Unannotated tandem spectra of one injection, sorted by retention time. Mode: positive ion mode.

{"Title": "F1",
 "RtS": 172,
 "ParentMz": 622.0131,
 "mz": [207.9831, 292.1749, 328.6664, 331.9530, 336.2033, 437.2243, 468.3295, 493.2887, 539.9957, 558.0262, 569.3542, 574.3903, 604.1949, 619.3608],
 "intensity": [4972, 6000, 5257, 5657, 7713, 6116, 5713, 6055, 7144, 5202, 5315, 6459, 5773, 10000]}

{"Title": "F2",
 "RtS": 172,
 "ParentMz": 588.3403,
 "mz": [200.1423, 218.1365, 262.1656, 306.1901, 350.2161, 351.2123, 394.2456, 395.2485, 438.2669, 547.3289, 571.2969, 574.3447, 585.2896, 586.2877],
 "intensity": [1221, 2220, 4304, 6802, 10000, 2654, 3821, 1379, 2168, 1295, 1263, 2263, 2095, 2000]}

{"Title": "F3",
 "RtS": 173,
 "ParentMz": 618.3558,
 "mz": [204.1213, 214.1245, 228.1187, 239.1435, 248.1516, 292.1779, 336.2013, 337.2036, 380.2280, 381.2236, 382.2329, 424.2648, 468.2729, 590.3707],
 "intensity": [1849, 1727, 1952, 2038, 4268, 10000, 4646, 2262, 4941, 2073, 2557, 7445, 2004, 2419]}

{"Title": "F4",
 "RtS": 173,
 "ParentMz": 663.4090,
 "mz": [141.1012, 204.1339, 248.1465, 292.1732, 336.2000, 337.1984, 380.2247, 424.2494, 468.2843, 567.2972, 618.3669, 619.3736, 622.0287, 648.3613],
 "intensity": [1219, 1240, 1121, 4700, 2993, 1240, 1458, 2883, 1545, 1317, 10000, 3960, 2133, 1926]}

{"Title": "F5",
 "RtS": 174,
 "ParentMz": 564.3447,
 "mz": [89.0601, 133.0854, 177.1123, 221.1427, 265.2000, 309.1902, 310.1933, 498.4972, 545.2751, 547.3341, 548.3403, 549.3450, 561.3158, 562.3209],
 "intensity": [654, 2824, 1713, 567, 314, 455, 322, 371, 322, 10000, 2558, 546, 761, 416]}

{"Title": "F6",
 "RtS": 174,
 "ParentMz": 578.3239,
 "mz": [103.0389, 103.0800, 184.1181, 228.1240, 243.1115, 243.1670, 294.1959, 309.1905, 359.9005, 480.2584, 516.9836, 531.2979, 561.3121, 562.3001],
 "intensity": [4285, 1154, 1043, 1021, 1098, 1199, 1465, 988, 1232, 1098, 1066, 1542, 10000, 1577]}

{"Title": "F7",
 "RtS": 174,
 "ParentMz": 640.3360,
 "mz": [141.0660, 236.9996, 245.1566, 251.1176, 270.1115, 279.1566, 279.1850, 343.1868, 496.2410, 508.7582, 564.9218, 571.9612, 591.8648, 620.3672],
 "intensity": [6231, 7212, 7705, 5818, 6720, 6311, 8197, 8440, 10000, 5902, 9674, 6720, 7052, 7379]}

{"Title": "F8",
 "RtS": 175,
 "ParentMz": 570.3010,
 "mz": [135.0897, 194.1111, 212.0353, 240.1439, 257.1508, 281.0774, 307.1979, 309.2005, 328.1161, 345.0339, 355.0344, 392.2309, 506.4635, 539.4943],
 "intensity": [10000, 5644, 6143, 5572, 6358, 5284, 5786, 6428, 7997, 6001, 5856, 5142, 5284, 6785]}

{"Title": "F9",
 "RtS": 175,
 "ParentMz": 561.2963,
 "mz": [89.0628, 103.0369, 104.0432, 133.0847, 175.1057, 177.1131, 183.1186, 191.0933, 221.1391, 265.1687, 515.3369, 518.2742, 518.4974, 547.3304],
 "intensity": [2468, 7432, 2267, 3704, 2217, 10000, 2468, 2494, 4937, 4609, 2520, 2971, 2444, 2771]}

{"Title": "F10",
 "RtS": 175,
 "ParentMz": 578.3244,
 "mz": [103.0387, 117.0922, 135.0769, 212.0389, 236.1160, 292.0691, 395.2435, 484.1082, 531.3124, 541.6312, 561.3160, 562.3154, 575.2818, 576.4038],
 "intensity": [8636, 1409, 1424, 1500, 1484, 1484, 2152, 1484, 2560, 1758, 10000, 2939, 2000, 1530]}

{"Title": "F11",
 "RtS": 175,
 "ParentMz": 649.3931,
 "mz": [218.1413, 219.1422, 262.1673, 306.1931, 307.2038, 350.2216, 394.2501, 438.2718, 439.2752, 482.3030, 483.2918, 632.3865, 633.3883, 634.3859],
 "intensity": [1379, 803, 2812, 2734, 961, 2438, 3552, 1927, 769, 1942, 769, 10000, 3254, 899]}

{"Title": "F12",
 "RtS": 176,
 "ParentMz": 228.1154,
 "mz": [93.0614, 105.0297, 121.0984, 128.9514, 181.1247, 186.9572],
 "intensity": [4077, 3478, 4077, 1468, 10000, 4566]}

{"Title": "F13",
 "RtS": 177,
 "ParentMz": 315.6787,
 "mz": [83.0878, 89.0609, 127.0826, 133.0844, 144.0782, 209.0864, 233.0700, 251.1086, 262.1670, 271.1943, 297.0445, 300.1295, 307.1898, 308.1735],
 "intensity": [3435, 6411, 5229, 10000, 4204, 4255, 3435, 4153, 3640, 3127, 4922, 3435, 4768, 6206]}

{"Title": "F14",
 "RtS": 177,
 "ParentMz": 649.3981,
 "mz": [157.0479, 163.0728, 175.0800, 213.1123, 262.1660, 297.0738, 306.1989, 350.2123, 394.2449, 438.2792, 549.8390, 561.9575, 632.3857, 633.3994],
 "intensity": [3088, 2817, 4055, 3013, 4092, 3359, 3823, 3127, 7065, 4480, 2856, 2974, 10000, 3823]}

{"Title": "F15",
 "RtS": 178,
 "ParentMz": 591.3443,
 "mz": [89.0615, 133.0852, 177.1095, 221.1409, 309.1900, 337.1938, 382.2511, 425.2146, 441.2554, 469.2863, 509.5341, 575.3384, 576.3602, 591.3521],
 "intensity": [1259, 4211, 1401, 2620, 1129, 1041, 1088, 673, 633, 966, 694, 1558, 742, 10000]}

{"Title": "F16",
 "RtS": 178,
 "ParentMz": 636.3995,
 "mz": [131.0687, 133.0857, 177.1120, 256.8025, 359.2454, 380.0049, 470.3030, 486.0399, 516.2113, 546.7254, 591.3917, 593.3507, 618.3322, 633.6323],
 "intensity": [5460, 5724, 10000, 4342, 6774, 5196, 4472, 4146, 5985, 4606, 5065, 5000, 6844, 8683]}

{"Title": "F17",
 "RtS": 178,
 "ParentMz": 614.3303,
 "mz": [159.0898, 228.1221, 308.7771, 323.0407, 356.0589, 361.9886, 421.1511, 427.0272, 443.7567, 491.8377, 524.1126, 548.8934, 555.2922, 612.3138],
 "intensity": [8189, 9677, 6063, 5425, 4041, 8512, 5319, 5957, 7551, 6169, 8299, 6275, 5531, 10000]}

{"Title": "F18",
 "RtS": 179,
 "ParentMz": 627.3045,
 "mz": [197.1309, 216.1327, 254.0788, 287.1832, 289.1671, 324.1402, 335.1288, 392.0387, 447.2485, 569.3154, 624.0414, 624.2983, 624.3757, 624.4153],
 "intensity": [2074, 3160, 1852, 1951, 2000, 2271, 2642, 2050, 2024, 10000, 2222, 1901, 1951, 1925]}

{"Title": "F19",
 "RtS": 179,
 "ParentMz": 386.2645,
 "mz": [102.0617, 103.0756, 147.1043, 151.0789, 177.0875, 183.1143, 191.1279, 277.1687, 339.2025, 349.2227, 352.2331, 369.2468, 370.2593, 384.1953],
 "intensity": [1190, 1536, 2009, 1132, 1108, 1143, 1559, 1108, 1235, 1166, 1224, 10000, 2576, 1305]}

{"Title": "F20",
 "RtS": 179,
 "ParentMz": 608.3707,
 "mz": [103.0395, 191.0942, 206.1325, 243.1153, 268.0907, 353.2151, 367.1964, 502.1908, 566.4256, 588.1617, 591.3491, 592.3666, 605.3622, 606.3377],
 "intensity": [3733, 5477, 3938, 2500, 3630, 2568, 2603, 2773, 10000, 3183, 9348, 5513, 3766, 4484]}

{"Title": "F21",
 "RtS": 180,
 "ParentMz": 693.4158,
 "mz": [218.1379, 262.1643, 306.1936, 350.2188, 394.2447, 438.2750, 482.2930, 483.2944, 526.3241, 570.3486, 627.9994, 676.4112, 677.4092, 678.4239],
 "intensity": [1974, 2067, 2605, 3660, 4670, 4031, 1242, 1427, 1085, 1196, 1362, 10000, 6865, 1353]}

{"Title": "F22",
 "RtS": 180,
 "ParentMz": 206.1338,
 "mz": [83.0459, 170.1201, 171.1189, 188.1263, 206.1376],
 "intensity": [532, 1262, 578, 1392, 10000]}

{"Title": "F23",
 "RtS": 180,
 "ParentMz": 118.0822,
 "mz": [117.0659, 118.0865, 118.1192],
 "intensity": [1654, 10000, 1250]}

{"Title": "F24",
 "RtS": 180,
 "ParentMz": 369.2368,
 "mz": [89.0593, 133.0877, 134.0927, 229.1257, 250.1512, 283.1689, 287.1676, 292.1695, 336.2118, 337.1629, 350.2239, 353.7208, 354.2251, 362.2213],
 "intensity": [5113, 6954, 3543, 3993, 4081, 6192, 4531, 5337, 5113, 4978, 4037, 10000, 3813, 3902]}

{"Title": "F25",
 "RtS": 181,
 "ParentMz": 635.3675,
 "mz": [89.0569, 117.0686, 117.0930, 133.0869, 175.0945, 177.1113, 221.1400, 242.9894, 265.1670, 306.1774, 309.1907, 372.0073, 415.2541, 553.2928],
 "intensity": [3191, 1477, 2260, 5407, 2629, 10000, 3073, 1684, 2245, 1536, 1492, 1477, 2069, 1507]}

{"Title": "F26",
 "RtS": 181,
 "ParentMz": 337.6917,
 "mz": [89.0593, 133.0843, 134.0879, 144.0794, 165.0771, 166.0947, 210.1179, 222.1376, 227.0640, 262.1680, 283.1765, 307.2014, 329.1883, 329.6892],
 "intensity": [9248, 6011, 1433, 1669, 1566, 2896, 1433, 1964, 1433, 1477, 2053, 1625, 10000, 3293]}

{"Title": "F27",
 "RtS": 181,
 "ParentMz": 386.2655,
 "mz": [119.0716, 147.1007, 160.0155, 189.1081, 191.1192, 199.1549, 209.1364, 251.1711, 261.1467, 266.1973, 283.1688, 331.2246, 365.2141, 369.2492],
 "intensity": [2576, 1616, 1716, 1737, 1637, 1876, 1556, 1556, 1917, 1637, 1816, 1556, 2256, 10000]}

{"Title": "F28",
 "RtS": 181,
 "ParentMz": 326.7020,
 "mz": [89.0589, 166.0883, 177.1196, 203.1243, 210.0437, 212.0122, 221.1365, 226.1107, 248.1625, 284.2056, 291.1810, 309.1272, 309.1979, 318.1925],
 "intensity": [10000, 3127, 2866, 1783, 1754, 2135, 3215, 2456, 3743, 2720, 2544, 1930, 3071, 4006]}

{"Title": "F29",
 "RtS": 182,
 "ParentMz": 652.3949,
 "mz": [117.0883, 133.0847, 134.0900, 177.1113, 186.1535, 235.1192, 425.2689, 426.9224, 441.2614, 485.3187, 561.3315, 635.3857, 636.3841, 649.3574],
 "intensity": [689, 3618, 683, 2316, 488, 754, 505, 624, 722, 570, 499, 10000, 3196, 521]}

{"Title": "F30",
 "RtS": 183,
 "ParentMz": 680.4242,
 "mz": [133.0867, 194.9372, 205.1292, 213.1642, 228.1351, 265.1685, 334.0976, 409.1728, 484.3171, 510.2748, 579.8491, 616.2178, 635.3973, 677.3708],
 "intensity": [9556, 7115, 7559, 7115, 7781, 6780, 7668, 9334, 10000, 5779, 6445, 5892, 8890, 8003]}

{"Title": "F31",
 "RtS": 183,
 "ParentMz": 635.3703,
 "mz": [100.9503, 120.0786, 145.0159, 177.0923, 251.1775, 275.1482, 293.1753, 316.1910, 327.1935, 337.1971, 432.7417, 530.3144, 619.3610, 635.3790],
 "intensity": [2014, 2133, 2180, 2275, 2085, 2299, 4526, 2299, 2369, 2180, 3105, 2866, 4597, 10000]}

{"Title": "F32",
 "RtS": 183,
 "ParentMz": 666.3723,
 "mz": [103.0410, 132.0771, 133.0878, 147.0653, 175.0980, 221.1342, 243.9413, 265.1704, 349.1374, 622.0238, 628.8484, 649.3722, 660.6154, 664.4127],
 "intensity": [3797, 2204, 3455, 3771, 2387, 2977, 2476, 2977, 2273, 10000, 3158, 4203, 2476, 2794]}

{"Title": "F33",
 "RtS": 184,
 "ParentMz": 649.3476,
 "mz": [86.0969, 133.0837, 219.1558, 221.1423, 231.0627, 250.1559, 259.1626, 372.2322, 415.0179, 565.1182, 631.3536, 639.3116, 644.3174, 647.3568],
 "intensity": [5259, 9189, 5952, 5547, 4277, 4163, 5894, 4045, 3931, 6128, 4336, 3931, 3989, 10000]}

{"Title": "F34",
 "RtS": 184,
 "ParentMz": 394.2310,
 "mz": [133.0891, 163.0605, 246.1364, 261.1419, 264.1956, 268.1494, 291.2018, 336.2025, 349.2034, 364.7160, 375.7327, 376.2688, 386.7170, 387.2203],
 "intensity": [6138, 3083, 3083, 3247, 2922, 3052, 3149, 5420, 4285, 3279, 10000, 3865, 5488, 5488]}

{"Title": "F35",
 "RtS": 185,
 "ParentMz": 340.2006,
 "mz": [87.0489, 89.0615, 90.0629, 102.0679, 109.0630, 133.0850, 142.0185, 177.1098, 199.1250, 221.1268, 229.1224, 243.1532, 265.1604, 324.1185],
 "intensity": [2561, 7949, 1488, 2581, 1658, 10000, 1488, 3352, 2053, 1620, 1714, 1808, 2373, 2090]}

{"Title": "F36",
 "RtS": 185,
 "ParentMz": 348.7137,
 "mz": [89.0602, 133.0861, 147.1014, 166.0858, 177.1133, 178.1643, 228.1217, 249.1431, 254.1532, 269.1891, 296.6845, 309.1973, 340.2055, 340.7137],
 "intensity": [6797, 10000, 1022, 1272, 3428, 972, 1346, 1022, 1035, 1035, 1085, 1060, 2344, 2245]}

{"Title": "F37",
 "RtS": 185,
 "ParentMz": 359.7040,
 "mz": [89.0573, 133.0873, 157.1042, 177.1158, 199.1369, 285.1708, 299.1455, 301.1152, 306.1873, 338.1730, 340.7093, 342.1673, 351.2010, 351.7055],
 "intensity": [8062, 8843, 2468, 6123, 4219, 2406, 2468, 3157, 2281, 2312, 3813, 4438, 10000, 2406]}

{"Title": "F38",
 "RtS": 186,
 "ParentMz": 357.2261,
 "mz": [89.0559, 89.0719, 133.0878, 171.0812, 175.0978, 177.1106, 199.1348, 221.1385, 228.1264, 230.1362, 319.2280, 321.1314, 340.2089, 340.7173],
 "intensity": [2729, 2708, 10000, 2080, 2820, 6128, 3289, 3088, 2281, 1991, 2058, 2013, 8369, 2483]}

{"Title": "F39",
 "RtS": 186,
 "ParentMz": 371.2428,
 "mz": [133.0859, 177.0753, 189.1285, 199.1258, 221.1481, 222.1353, 241.1264, 285.1346, 316.9991, 353.2130, 355.1545, 369.0799, 369.2951, 369.6879],
 "intensity": [8477, 3774, 5498, 6357, 6289, 6094, 10000, 5166, 4570, 6558, 8408, 4900, 3577, 8608]}

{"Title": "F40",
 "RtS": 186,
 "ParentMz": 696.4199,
 "mz": [89.0576, 133.0839, 177.1157, 178.1199, 219.1244, 265.1769, 331.0799, 401.1297, 414.0622, 617.2206, 679.4056, 680.4158, 694.3081, 694.4045],
 "intensity": [1732, 2775, 4544, 1751, 1732, 1535, 2165, 1634, 1574, 2224, 10000, 5078, 1967, 2813]}

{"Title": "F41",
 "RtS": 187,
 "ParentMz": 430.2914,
 "mz": [133.0802, 147.0947, 177.1107, 228.1184, 305.1839, 321.1743, 355.2285, 380.2204, 388.2406, 397.7323, 402.2039, 413.2698, 414.2766, 416.2782],
 "intensity": [3347, 1892, 1892, 2307, 1851, 1621, 1663, 2578, 1559, 1809, 1663, 10000, 5303, 1685]}

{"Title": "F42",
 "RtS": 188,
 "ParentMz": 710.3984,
 "mz": [103.0412, 163.0912, 223.1076, 331.0679, 333.0507, 372.9543, 438.2793, 597.5668, 601.2003, 611.2775, 657.3477, 661.8300, 693.3902, 693.9915],
 "intensity": [8381, 4028, 3934, 10000, 4352, 4629, 4167, 4953, 4953, 4028, 4443, 5786, 4258, 5601]}

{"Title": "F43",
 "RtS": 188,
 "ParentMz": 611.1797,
 "mz": [86.0572, 129.0568, 169.1041, 177.0486, 179.0348, 225.0144, 281.0681, 303.0860, 304.0910, 345.0913, 346.1048, 466.1474, 576.7422, 609.2812],
 "intensity": [1760, 2927, 1714, 1542, 2056, 1526, 1417, 10000, 4175, 1511, 1417, 1776, 1433, 1339]}

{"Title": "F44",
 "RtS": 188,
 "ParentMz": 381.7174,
 "mz": [89.0600, 133.0871, 166.0925, 177.1127, 191.0992, 221.1386, 254.7605, 261.1313, 351.2169, 362.2226, 362.7188, 371.2373, 373.2138, 381.7208],
 "intensity": [5430, 10000, 2063, 2278, 1633, 1881, 1617, 1732, 1552, 2773, 3333, 1534, 6782, 1633]}

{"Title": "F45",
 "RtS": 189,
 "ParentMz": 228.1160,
 "mz": [146.9610, 171.1051, 181.1226, 182.0882, 208.2221, 209.1622, 228.1188],
 "intensity": [1328, 2030, 5444, 2435, 2010, 1365, 10000]}

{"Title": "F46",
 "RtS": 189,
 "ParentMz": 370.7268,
 "mz": [89.0597, 90.0598, 103.0325, 133.0853, 155.1003, 177.1105, 194.1111, 221.1339, 235.1213, 318.1913, 353.2179, 354.2238, 362.2178, 362.7129],
 "intensity": [10000, 2344, 2228, 5127, 2205, 6030, 2344, 5269, 2715, 2413, 3040, 2042, 3550, 2576]}

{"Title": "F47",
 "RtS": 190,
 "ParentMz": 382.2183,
 "mz": [89.0564, 90.0630, 133.0845, 144.0781, 177.1149, 199.0870, 210.1171, 232.1284, 256.9990, 320.9338, 359.0080, 371.9941, 373.2104, 373.7145],
 "intensity": [7383, 3821, 10000, 4678, 3647, 4678, 4248, 4248, 4077, 4507, 4121, 4077, 4292, 4807]}

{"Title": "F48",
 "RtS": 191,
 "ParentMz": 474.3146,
 "mz": [101.0617, 131.0691, 177.1111, 191.1273, 192.0596, 235.1623, 279.1822, 388.0752, 393.1217, 442.2289, 457.3036, 458.3036, 472.2645, 472.2915],
 "intensity": [1488, 1723, 1777, 5096, 1033, 2286, 1295, 1006, 1089, 1019, 10000, 1295, 1543, 1956]}

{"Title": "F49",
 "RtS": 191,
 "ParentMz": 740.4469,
 "mz": [169.0979, 177.1097, 190.0199, 228.1264, 304.9072, 381.9227, 404.9900, 471.7654, 549.1141, 597.6141, 634.0002, 723.4311, 737.4136, 740.4520],
 "intensity": [3110, 2236, 2108, 2083, 1980, 2827, 2057, 2057, 2313, 2288, 2211, 4551, 4165, 10000]}

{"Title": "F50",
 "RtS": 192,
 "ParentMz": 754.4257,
 "mz": [133.0843, 147.0620, 219.1000, 343.0715, 453.9318, 501.4769, 545.7715, 636.1409, 660.2347, 734.4506, 735.9706, 737.4094, 750.4644, 751.4207],
 "intensity": [6570, 6375, 8143, 8044, 6864, 6864, 6768, 7356, 7647, 8235, 6474, 9908, 6768, 10000]}

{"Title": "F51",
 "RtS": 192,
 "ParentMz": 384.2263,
 "mz": [89.0594, 117.0892, 131.0744, 133.0854, 177.1120, 178.1179, 195.1232, 199.1264, 221.1368, 222.1425, 243.1528, 309.1853, 382.2203, 384.2320],
 "intensity": [8735, 645, 1360, 10000, 6621, 1122, 1599, 813, 1100, 835, 1127, 1089, 1360, 1805]}

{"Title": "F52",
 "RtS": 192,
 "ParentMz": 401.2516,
 "mz": [89.0611, 133.0879, 166.0893, 177.1147, 210.1306, 218.0972, 221.1343, 254.1491, 281.2008, 383.2584, 384.2416, 384.7376, 392.7450, 395.2264],
 "intensity": [2678, 9980, 3057, 7402, 2281, 2142, 5020, 2163, 2103, 8413, 7661, 3035, 4741, 10000]}

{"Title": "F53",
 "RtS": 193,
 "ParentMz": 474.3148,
 "mz": [87.0468, 133.0898, 191.1288, 235.1325, 237.9763, 258.1335, 279.1813, 293.1929, 341.2080, 352.0778, 374.0170, 457.2961, 458.3049, 459.3020],
 "intensity": [1981, 2415, 3394, 2004, 2096, 1913, 1846, 2529, 1959, 1731, 1959, 10000, 5352, 2391]}

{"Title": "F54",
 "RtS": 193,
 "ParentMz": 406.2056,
 "mz": [89.0627, 90.0626, 133.0848, 147.0258, 166.0944, 177.1163, 195.1045, 221.1422, 225.0686, 261.1075, 277.0799, 373.7265, 396.7226, 403.7425],
 "intensity": [6645, 7935, 8320, 5612, 9423, 9353, 5096, 10000, 5612, 6452, 4773, 6255, 7353, 4904]}

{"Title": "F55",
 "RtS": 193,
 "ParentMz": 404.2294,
 "mz": [133.0851, 133.1241, 177.1103, 178.1152, 188.1143, 262.1280, 276.1555, 333.2060, 375.2158, 385.2500, 395.2346, 395.7275, 396.2348, 402.2196],
 "intensity": [10000, 3228, 5215, 3369, 4397, 5142, 4468, 3760, 3403, 3511, 3120, 7871, 4646, 3511]}

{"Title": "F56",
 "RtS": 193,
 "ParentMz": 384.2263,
 "mz": [89.0582, 103.0736, 133.0844, 161.1165, 177.1140, 191.1293, 199.1285, 205.1549, 241.1212, 304.1551, 305.1769, 307.1735, 361.1472, 382.2211],
 "intensity": [7871, 2686, 10000, 2993, 9385, 3796, 3704, 3118, 2715, 2747, 2593, 2839, 2778, 2871]}

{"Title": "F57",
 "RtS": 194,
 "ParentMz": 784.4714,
 "mz": [107.0530, 228.1314, 277.1727, 299.1568, 308.1117, 344.1873, 359.1994, 486.2037, 557.0650, 635.2813, 707.4215, 767.4687, 768.4653, 781.4395],
 "intensity": [6243, 7514, 5193, 4032, 4363, 4532, 5138, 4917, 3812, 3922, 4032, 8451, 10000, 6632]}

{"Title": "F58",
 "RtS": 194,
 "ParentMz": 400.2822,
 "mz": [89.0582, 103.0434, 104.0435, 133.0879, 147.1042, 175.1330, 195.0970, 250.1775, 325.2079, 339.0265, 383.2656, 392.7336, 392.7531, 400.2863],
 "intensity": [2502, 1371, 1301, 1371, 1356, 1203, 1230, 1622, 1203, 1343, 10000, 1203, 1371, 2881]}

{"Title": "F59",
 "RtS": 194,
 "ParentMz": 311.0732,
 "mz": [85.0991, 139.0743, 170.0587, 215.1081, 218.0239, 219.1401, 228.1210, 236.0317, 237.1418, 247.1014, 295.1582, 303.1805, 309.1304, 309.1681],
 "intensity": [2153, 2199, 1133, 1678, 10000, 2245, 1814, 2108, 1360, 1541, 2357, 1133, 1292, 1949]}

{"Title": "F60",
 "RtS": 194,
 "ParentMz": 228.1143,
 "mz": [186.9198, 204.9638, 224.0266],
 "intensity": [4209, 10000, 6709]}

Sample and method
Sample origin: Homo sapiens
MS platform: maXis
Preparation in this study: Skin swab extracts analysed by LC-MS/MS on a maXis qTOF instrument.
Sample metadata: material: skin swab extract
Data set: skin swabs
Repository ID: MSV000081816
